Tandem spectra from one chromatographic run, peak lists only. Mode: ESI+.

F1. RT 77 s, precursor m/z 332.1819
229.1538 84
217.1177 136
187.1462 24
187.1048 45
171.1111 25
150.0635 90
149.0589 999
142.0845 23
116.0706 38
105.0335 242
86.0972 69
72.0813 25
70.0665 139

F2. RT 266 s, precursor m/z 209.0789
194.0083 167
168.9955 69
167.9927 999
165.9771 238
136.0205 120
135.0134 160
124.0210 65
92.0486 22

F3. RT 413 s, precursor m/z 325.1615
325.1600 47
323.1459 95
304.1874 164
293.1621 239
279.1468 47
276.1528 150
275.1522 999
257.1423 417
251.1249 57
239.1302 356
125.0587 61
121.0634 49
97.0644 47
91.0574 66

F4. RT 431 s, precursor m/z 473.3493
473.3447 585
377.2221 364
359.2113 486
322.7273 296
322.2258 591
303.1841 999
285.1725 374
267.1618 225
226.1299 219
223.0482 544
217.1274 690
149.0114 339
131.0023 363
112.0277 308

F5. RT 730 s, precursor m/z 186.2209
158.9550 59
150.9589 74
148.9615 360
132.9653 69
128.9632 61
126.9669 277
118.9672 402
117.9757 89
116.9718 999
116.9511 130
115.9626 82
114.9554 178
100.9563 60
98.9606 153

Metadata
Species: Homo sapiens
Mass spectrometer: maXis
Clinical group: preterm infant
Method: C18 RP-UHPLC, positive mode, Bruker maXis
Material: milk feed
Title: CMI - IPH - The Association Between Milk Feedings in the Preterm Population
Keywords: human, preterm infant, breastmilk, fecal, IPH
